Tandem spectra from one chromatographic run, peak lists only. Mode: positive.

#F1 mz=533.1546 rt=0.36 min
(362.0963 100%),
(272.0659 40%),
(191.0391 23%),
(353.0897 22%),
(200.0436 16%),
(281.0709 14%),
(263.0571 14%),
(321.0498 12%),
(279.0373 9%),
(261.0291 7%),
(344.0912 5%),
(182.0304 5%),
(332.0863 5%),
(362.0101 4%),
(363.0955 4%),
(152.0235 4%)

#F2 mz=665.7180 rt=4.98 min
(622.0303 100%),
(623.0321 15%),
(86.0987 10%),
(136.0750 8%),
(540.0080 7%),
(292.1329 7%),
(405.2120 5%),
(231.1707 5%),
(249.1543 5%),
(277.1510 5%)

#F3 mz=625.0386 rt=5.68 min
(622.0294 100%),
(623.0320 18%),
(540.0056 11%),
(558.0164 4%),
(477.9885 4%),
(475.9929 3%),
(393.9704 2%),
(455.9865 2%),
(415.9711 2%),
(413.9768 2%),
(541.0095 1%),
(331.9530 1%)

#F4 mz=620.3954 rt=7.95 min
(540.0049 100%),
(477.9895 38%),
(558.0162 34%),
(475.9923 19%),
(393.9702 17%),
(455.9865 16%),
(413.9755 15%),
(415.9737 12%),
(541.0080 12%),
(331.9525 9%),
(351.9592 7%),
(289.9426 5%),
(457.9814 5%),
(395.9629 5%),
(479.3765 5%),
(353.9540 5%),
(478.9808 4%),
(373.9616 3%),
(559.0228 3%),
(333.9488 3%),
(391.9730 3%),
(349.9627 3%),
(311.9445 3%),
(476.9941 3%),
(248.9766 3%),
(290.9273 3%),
(352.9471 3%),
(309.9507 3%)

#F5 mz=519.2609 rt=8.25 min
(519.2592 100%),
(363.1703 17%),
(307.1068 12%),
(251.0430 11%),
(364.1714 6%),
(419.2306 3%),
(420.2426 3%)

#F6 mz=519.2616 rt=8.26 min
(519.2609 100%),
(363.1741 15%),
(307.1089 11%),
(251.0436 6%),
(364.1734 4%)

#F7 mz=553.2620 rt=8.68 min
(553.2552 100%),
(419.1825 7%),
(550.6219 5%)

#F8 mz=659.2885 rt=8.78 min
(659.2868 100%),
(521.4100 5%)

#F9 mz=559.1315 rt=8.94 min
(559.1298 100%),
(223.0593 10%),
(357.0612 8%),
(225.0593 8%),
(356.0681 8%),
(301.2093 7%),
(227.0455 7%),
(301.0636 6%),
(373.0947 5%),
(224.0594 4%),
(300.0716 4%)

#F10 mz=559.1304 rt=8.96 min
(559.1292 100%),
(301.0604 11%),
(357.0686 9%),
(225.0550 8%),
(223.0608 7%),
(299.0616 6%),
(287.0020 6%),
(358.0656 5%),
(300.0536 4%),
(283.0424 3%),
(356.0663 3%),
(224.0600 3%),
(373.0888 3%),
(286.0045 2%)

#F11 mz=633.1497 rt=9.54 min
(633.1490 100%),
(357.0634 19%),
(355.0711 7%),
(356.0707 7%),
(301.0561 7%),
(493.4240 7%),
(299.0613 7%),
(373.0975 6%),
(358.0659 5%),
(223.0604 5%),
(286.0124 5%),
(285.0071 5%),
(225.0595 4%),
(361.0316 4%),
(371.0964 4%),
(283.0479 3%),
(287.0072 3%),
(374.0858 3%),
(224.0646 3%),
(73.0482 3%),
(227.0375 3%),
(236.2370 3%),
(360.0246 3%),
(359.0207 2%),
(343.0128 2%),
(494.4333 2%),
(300.0547 2%),
(239.0951 2%)

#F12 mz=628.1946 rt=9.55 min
(355.0690 100%),
(223.0625 60%),
(299.0606 49%),
(356.0688 30%),
(285.0063 30%),
(359.0263 25%),
(357.0632 19%),
(281.0479 19%),
(371.0964 15%),
(225.0448 14%),
(300.0615 14%),
(286.0093 13%),
(429.0861 10%),
(625.0374 10%),
(224.0634 9%),
(301.0541 9%),
(167.0551 7%),
(267.0018 7%),
(297.0791 6%),
(372.1060 6%),
(361.0247 6%),
(226.0405 6%),
(341.0185 6%),
(207.0297 6%),
(360.0329 5%),
(373.0846 5%),
(73.0458 5%),
(239.0987 5%)

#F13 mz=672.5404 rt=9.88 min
(184.0723 100%),
(236.2360 25%),
(264.2684 11%),
(492.4779 5%),
(185.0750 5%),
(237.2385 4%),
(254.2469 4%),
(224.2357 3%),
(493.4754 2%),
(654.5316 2%),
(124.9988 2%),
(474.4642 2%),
(282.2765 2%),
(265.2704 2%),
(475.4767 2%),
(252.2668 1%),
(86.0964 1%)

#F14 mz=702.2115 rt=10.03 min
(355.0682 100%),
(299.0609 51%),
(223.0627 37%),
(359.0274 36%),
(371.1022 29%),
(356.0686 26%),
(285.0090 24%),
(429.0900 23%),
(225.0399 20%),
(357.0706 16%),
(297.0837 16%),
(184.0728 14%),
(281.0506 13%),
(360.0312 12%),
(73.0480 11%),
(301.0591 11%),
(341.0153 11%),
(372.1009 10%),
(224.0629 10%),
(300.0579 9%),
(430.0900 8%),
(445.1189 8%),
(266.9987 7%),
(282.0483 7%),
(167.0549 7%),
(286.0097 6%),
(361.0271 6%),
(373.0773 6%)

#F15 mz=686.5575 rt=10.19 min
(250.2524 100%),
(184.0698 21%),
(251.2563 19%),
(268.2624 18%),
(506.4915 14%),
(488.4806 11%),
(264.2701 10%),
(668.5490 8%),
(238.2526 8%),
(684.4772 8%),
(684.9755 6%),
(507.5026 6%),
(190.9016 5%),
(236.2360 5%),
(239.2565 5%),
(269.2610 5%),
(490.5007 4%)

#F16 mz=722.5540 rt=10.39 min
(722.5538 100%),
(493.3511 17%),
(579.5348 9%),
(719.4698 8%),
(585.4842 6%),
(494.3550 6%),
(184.0732 6%),
(603.5415 5%),
(625.5246 5%)

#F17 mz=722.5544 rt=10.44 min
(722.5542 100%),
(184.0724 1%),
(479.3723 1%),
(480.3680 1%)

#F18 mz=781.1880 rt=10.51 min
(781.1875 100%),
(184.0725 52%),
(356.0680 18%),
(355.0687 14%),
(357.0665 13%),
(299.0604 11%),
(359.0237 9%),
(300.0611 7%),
(285.0101 7%),
(361.0237 6%),
(206.0168 6%),
(225.0579 5%),
(223.0609 5%),
(286.0066 5%),
(301.0551 4%),
(599.5041 4%),
(601.5195 4%),
(371.1054 4%),
(360.0251 4%),
(575.5008 4%),
(597.4814 4%),
(358.0737 4%),
(372.1060 3%),
(287.0054 3%),
(146.9821 3%),
(281.0455 3%),
(224.0607 3%),
(120.9656 3%)

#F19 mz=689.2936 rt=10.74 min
(521.3807 100%),
(522.3846 27%),
(355.2835 12%),
(327.2524 8%),
(377.2665 7%),
(349.2341 5%),
(547.4702 5%),
(523.3932 4%),
(195.0855 3%),
(127.1112 3%),
(356.2893 3%),
(548.4722 2%),
(378.2679 2%),
(328.2526 1%),
(155.1431 1%),
(687.4796 1%)

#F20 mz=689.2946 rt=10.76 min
(521.3818 100%),
(522.3841 32%),
(355.2843 13%),
(377.2655 8%),
(327.2529 7%),
(547.4733 7%),
(349.2356 4%),
(523.3889 4%),
(356.2902 3%),
(155.1439 3%),
(548.4742 2%),
(195.0870 2%),
(405.2951 2%),
(127.1126 2%),
(328.2575 2%),
(383.3150 2%),
(378.2701 2%),
(299.2183 1%),
(350.2338 1%)

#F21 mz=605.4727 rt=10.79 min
(605.4741 100%),
(521.3813 17%),
(321.2392 17%),
(603.4453 15%),
(293.2108 12%),
(603.9277 8%),
(602.5323 7%),
(313.2716 6%),
(349.2357 6%),
(321.2115 5%),
(135.1146 4%),
(377.2534 4%)

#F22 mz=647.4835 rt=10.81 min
(645.4680 100%),
(647.4848 43%),
(319.2223 16%),
(557.4154 13%),
(327.2545 11%),
(445.2935 9%),
(521.3794 6%),
(559.4360 5%),
(558.4232 4%),
(473.3281 4%),
(321.2408 4%),
(293.2068 4%),
(522.3819 3%),
(320.2190 3%),
(644.4638 3%),
(529.3693 3%),
(328.2519 2%),
(183.1738 2%),
(447.3058 2%),
(535.4388 2%)

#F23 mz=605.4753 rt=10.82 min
(605.4726 100%),
(293.2105 18%),
(349.2350 13%),
(521.3812 10%),
(522.3907 5%),
(236.2343 4%),
(313.2763 4%),
(294.2115 4%),
(107.9663 4%),
(602.4448 3%),
(603.4285 3%),
(195.0974 3%),
(314.2701 3%)

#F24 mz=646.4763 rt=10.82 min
(646.4736 100%),
(319.2227 70%),
(557.4157 39%),
(445.2926 25%),
(327.2519 19%),
(558.4174 12%),
(320.2252 11%),
(446.2976 10%),
(643.4532 9%),
(321.2366 9%),
(521.3776 8%),
(559.4368 7%),
(349.2347 7%),
(328.2582 6%),
(535.4358 5%),
(183.1720 5%),
(644.4584 5%),
(423.3097 5%),
(643.5173 4%),
(279.2301 4%),
(261.1400 4%),
(536.4453 3%),
(529.3919 3%)

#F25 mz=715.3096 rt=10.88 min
(547.3956 100%),
(548.4012 35%),
(497.2799 21%),
(573.4865 10%),
(713.4980 8%),
(549.4038 7%),
(459.3478 6%),
(498.2842 5%),
(265.1398 4%),
(437.3597 4%),
(574.4940 4%),
(431.3163 3%),
(438.3685 3%),
(331.1881 3%),
(409.3282 3%),
(575.4904 2%),
(521.3810 2%),
(243.1591 2%),
(712.4854 2%),
(460.3414 2%),
(441.2149 2%),
(293.1699 2%),
(432.3134 1%),
(297.2127 1%),
(669.4020 1%),
(109.0999 1%),
(265.2557 1%),
(121.0993 1%)

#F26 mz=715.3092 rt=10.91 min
(547.3967 100%),
(548.4009 38%),
(497.2825 19%),
(573.4872 18%),
(243.1561 6%),
(574.4832 6%),
(549.4028 5%),
(265.1414 5%),
(409.3343 4%),
(713.4974 4%),
(498.2788 3%),
(437.3595 3%),
(459.3432 3%),
(319.1933 3%),
(460.3513 2%),
(135.1157 2%),
(574.4136 2%),
(438.3626 2%),
(573.4102 2%)

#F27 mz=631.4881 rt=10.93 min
(631.4893 100%),
(319.2245 23%),
(375.2446 13%),
(573.4158 12%),
(547.4009 8%),
(545.4114 8%),
(574.4185 6%),
(313.2726 6%),
(585.5339 6%),
(320.2306 5%),
(335.2544 5%),
(321.2346 5%),
(405.2733 4%)

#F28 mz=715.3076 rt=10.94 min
(547.3951 100%),
(573.4860 29%),
(548.3990 27%),
(573.4146 14%),
(574.4918 13%),
(713.4950 11%),
(536.5425 8%),
(712.4817 8%),
(243.1578 7%),
(549.4059 6%),
(554.5569 5%),
(547.2906 4%)

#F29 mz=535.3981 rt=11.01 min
(535.3966 100%),
(425.3610 13%),
(282.2772 11%),
(397.3360 9%),
(447.3377 8%),
(369.2989 6%),
(381.8026 6%),
(299.2227 5%),
(243.1550 5%),
(285.2053 5%),
(336.8012 4%),
(419.3132 4%),
(271.1876 4%),
(335.2186 4%),
(365.1044 4%),
(313.2366 4%),
(533.4181 4%),
(341.2600 4%),
(426.3588 4%),
(283.2793 4%),
(363.7870 4%)

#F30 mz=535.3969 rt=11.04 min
(535.3971 100%),
(425.3606 16%),
(271.1867 9%),
(369.2983 8%),
(282.2795 7%),
(426.3687 6%),
(293.1718 5%),
(447.3441 5%),
(225.2201 5%),
(127.1111 5%),
(426.7966 5%),
(391.2817 4%),
(381.7970 4%),
(257.1753 3%),
(355.2820 3%),
(336.7952 3%),
(299.2198 3%),
(141.1273 3%),
(95.0817 3%),
(365.1082 3%),
(281.2949 3%),
(448.3510 3%),
(283.2777 3%)

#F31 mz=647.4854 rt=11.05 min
(647.4872 100%),
(321.2386 17%),
(645.4702 15%),
(531.4025 8%),
(293.2060 6%),
(475.3394 6%),
(327.2517 5%),
(503.3701 5%),
(476.3423 4%),
(532.4022 4%),
(355.2831 3%),
(533.4188 3%),
(322.2410 3%),
(294.2095 3%),
(453.3589 2%),
(477.3498 2%),
(509.4247 2%),
(447.3092 2%),
(481.3789 2%),
(504.3788 2%),
(417.2643 2%),
(155.1421 2%),
(323.2474 2%),
(263.1595 1%)

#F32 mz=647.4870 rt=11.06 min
(647.4850 100%),
(645.4720 15%),
(321.2388 13%),
(531.4016 10%),
(475.3419 9%),
(293.2087 7%),
(327.2508 5%),
(322.2418 5%),
(532.4079 5%),
(447.3018 4%),
(355.2781 4%),
(533.4201 3%),
(477.3494 3%),
(503.3735 3%),
(383.3138 3%),
(476.3438 2%),
(449.3239 2%),
(263.1605 2%),
(509.4180 2%),
(557.4164 2%),
(291.1903 2%),
(323.2463 2%),
(324.2558 2%),
(155.1409 2%),
(356.2903 1%),
(294.2116 1%),
(504.3765 1%),
(127.1096 1%)

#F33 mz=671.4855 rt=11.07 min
(671.4866 100%),
(317.2049 23%),
(629.3688 17%),
(535.3937 10%),
(443.2709 8%),
(355.2834 8%),
(583.4310 7%),
(184.0705 6%),
(383.3167 5%),
(289.1764 5%),
(319.2281 5%),
(630.3812 4%),
(318.2077 4%),
(669.4065 4%)

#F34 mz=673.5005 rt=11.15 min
(673.5038 100%),
(671.4847 17%),
(321.2387 9%),
(355.2800 8%),
(319.2234 8%),
(549.4139 7%),
(585.4484 6%),
(293.2070 6%),
(586.4504 5%),
(381.3019 3%),
(557.4081 3%),
(184.0719 3%),
(501.3486 3%),
(322.2422 3%),
(353.2672 2%),
(377.2687 2%),
(447.3073 2%),
(529.3893 2%),
(415.2388 2%),
(417.2610 2%),
(587.4611 2%),
(263.1613 2%),
(419.2663 2%),
(155.1406 1%),
(530.3834 1%),
(551.4289 1%)

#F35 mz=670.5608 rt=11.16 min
(319.2215 100%),
(293.2082 89%),
(321.2366 85%),
(549.4117 83%),
(585.4526 81%),
(289.1767 67%),
(381.2996 67%),
(355.2795 64%),
(529.3862 54%),
(586.4493 42%),
(473.3278 39%),
(447.3105 36%),
(419.2755 36%),
(551.4229 33%),
(317.2174 32%),
(353.2727 32%),
(127.1102 30%),
(291.1905 30%),
(550.4118 29%),
(557.4071 27%),
(140.9723 26%),
(377.2787 25%)

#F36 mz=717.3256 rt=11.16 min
(549.4123 100%),
(550.4157 28%),
(355.2829 13%),
(377.2661 9%),
(383.3145 6%),
(551.4191 5%),
(715.5101 3%),
(405.2900 3%),
(155.1412 3%),
(647.4823 3%),
(356.2891 2%),
(384.3184 2%),
(127.1131 2%),
(649.5020 2%),
(573.4926 2%),
(378.2709 2%),
(195.0867 1%)

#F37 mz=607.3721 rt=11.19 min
(549.4132 100%),
(550.4163 40%),
(80.9481 23%),
(355.2869 7%),
(412.3583 6%),
(605.4317 6%),
(411.3473 5%),
(82.9458 4%),
(383.3135 4%),
(551.4183 4%),
(377.2609 4%)

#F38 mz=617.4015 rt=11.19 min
(549.4119 100%),
(540.0049 52%),
(550.4154 30%),
(477.9909 22%),
(558.0161 18%),
(455.9855 14%),
(475.9937 14%),
(415.9733 10%),
(393.9700 9%),
(551.4212 8%),
(331.9497 7%),
(355.2800 7%),
(413.9748 7%),
(327.2513 6%),
(349.2360 6%),
(377.2676 5%),
(411.3438 5%),
(457.9754 5%),
(351.9590 4%),
(287.9426 4%),
(433.3219 4%),
(383.3146 4%),
(269.9364 3%),
(90.9758 3%),
(299.2193 3%),
(356.2854 3%),
(433.9835 3%),
(552.4218 3%)

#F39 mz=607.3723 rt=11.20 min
(549.4108 100%),
(550.4182 35%),
(80.9481 30%),
(82.9436 12%),
(355.2872 10%),
(411.3563 6%),
(605.4083 6%),
(377.2617 5%),
(551.4229 5%),
(327.2467 4%)

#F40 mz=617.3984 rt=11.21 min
(549.4122 100%),
(540.0043 47%),
(550.4164 29%),
(558.0139 23%),
(477.9911 18%),
(393.9653 16%),
(475.9957 14%),
(411.3474 9%),
(455.9849 8%),
(413.9771 8%),
(551.4196 8%),
(433.3273 7%),
(299.2218 7%),
(355.2812 6%),
(331.9556 6%),
(327.2531 5%),
(289.9391 5%),
(383.3130 5%),
(415.9712 4%),
(125.9882 4%),
(405.2928 3%),
(321.2020 3%),
(351.9555 3%),
(615.5790 3%),
(300.2267 3%),
(349.2297 3%),
(519.9967 3%),
(411.9775 3%)

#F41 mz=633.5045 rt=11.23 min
(633.5058 100%),
(321.2378 23%),
(549.4169 11%),
(377.2647 7%),
(313.2782 6%),
(550.4118 5%),
(575.4274 4%),
(586.4396 4%),
(378.2673 3%),
(530.3718 3%),
(576.4362 3%),
(474.3163 3%),
(322.2412 2%),
(107.9661 2%),
(355.2878 2%)

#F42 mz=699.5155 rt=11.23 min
(699.5173 100%),
(293.2061 9%),
(697.4954 9%),
(319.2198 7%),
(633.5065 6%),
(611.4645 6%),
(407.3167 5%),
(419.2772 5%),
(549.4145 4%),
(612.4761 3%),
(317.2076 2%),
(583.4352 2%),
(320.2286 2%),
(443.2755 2%),
(613.4848 2%),
(149.1290 2%),
(322.2438 2%),
(383.3015 2%),
(590.4564 2%)

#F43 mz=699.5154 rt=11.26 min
(699.5171 100%),
(319.2238 9%),
(611.4708 8%),
(419.2757 6%),
(293.2122 5%),
(445.2928 5%),
(612.4629 4%),
(697.4904 4%),
(381.3017 3%),
(645.3645 3%),
(173.0721 3%),
(184.0716 3%),
(646.3697 3%),
(382.3075 3%),
(407.3241 3%),
(583.4269 2%)

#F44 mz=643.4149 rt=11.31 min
(575.4276 100%),
(576.4314 30%),
(577.4368 11%),
(271.1878 10%),
(293.1711 8%),
(355.2857 7%),
(465.4010 7%),
(487.3715 6%),
(293.2057 5%),
(419.2808 4%),
(639.9590 4%),
(381.3011 4%),
(559.4328 4%),
(410.3353 3%),
(383.3120 3%)

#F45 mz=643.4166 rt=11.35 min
(575.4277 100%),
(576.4320 35%),
(465.3876 12%),
(577.4341 11%),
(297.2034 6%),
(559.4274 6%),
(293.2056 6%),
(487.3729 4%),
(95.0863 4%),
(384.3257 4%)

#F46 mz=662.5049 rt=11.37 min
(662.5043 100%),
(293.2068 30%),
(573.4475 21%),
(535.4330 20%),
(659.5192 12%),
(601.4478 12%),
(419.2808 11%),
(660.5287 9%),
(369.3059 9%),
(575.4380 8%),
(536.4376 7%),
(551.4638 6%),
(574.4521 5%),
(341.2726 5%),
(602.4484 5%),
(405.2630 4%),
(321.2359 4%),
(82.9451 4%),
(397.3082 3%),
(319.2281 3%)

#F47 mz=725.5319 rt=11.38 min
(725.5300 100%),
(319.2227 13%),
(601.4439 12%),
(685.4387 11%),
(686.4339 10%),
(723.5143 9%),
(722.5621 8%),
(407.3209 7%),
(637.4828 7%),
(535.4351 5%),
(560.5102 5%)

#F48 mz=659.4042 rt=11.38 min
(535.4370 100%),
(573.4479 83%),
(293.2085 79%),
(369.3037 56%),
(602.4425 56%),
(601.4452 48%),
(419.2749 43%),
(383.3163 34%),
(80.9467 33%),
(319.2235 32%),
(279.1927 27%),
(405.2595 24%),
(420.2727 19%),
(294.2173 18%),
(341.2644 18%),
(355.2852 18%),
(375.2625 18%),
(321.2394 18%),
(467.4125 16%),
(536.4273 16%),
(468.4267 16%),
(82.9433 16%)

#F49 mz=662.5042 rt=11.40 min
(662.5033 100%),
(659.5194 37%),
(535.4332 28%),
(573.4518 23%),
(660.5261 22%),
(293.2079 18%),
(419.2738 17%),
(405.2598 12%),
(279.1923 12%),
(321.2378 11%),
(601.4420 11%),
(575.4614 9%),
(536.4360 8%),
(319.2255 7%),
(551.4637 7%),
(383.3162 7%),
(265.1688 6%),
(369.2976 6%),
(136.0584 5%),
(294.2177 5%),
(375.2523 5%),
(659.4297 5%),
(370.2976 5%)

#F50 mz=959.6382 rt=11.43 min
(959.6400 100%),
(897.6881 6%),
(533.3306 5%),
(898.6994 5%),
(563.4427 4%),
(957.6855 4%),
(649.4257 4%)

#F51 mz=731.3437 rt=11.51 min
(563.4270 100%),
(564.4332 35%),
(728.5530 15%),
(727.5435 7%),
(453.3944 6%),
(729.5519 5%),
(561.4487 4%),
(675.5121 4%),
(565.4353 3%),
(299.2226 3%),
(475.3744 3%),
(184.0710 3%),
(287.2074 2%),
(727.4974 2%),
(446.2962 2%),
(727.9664 2%)

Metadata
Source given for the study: food metagenome
Mass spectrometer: maXis
Extract: ethanol extraction
Method: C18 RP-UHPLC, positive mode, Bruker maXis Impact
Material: milk-based drink
Study: GFOP beverage
MassIVE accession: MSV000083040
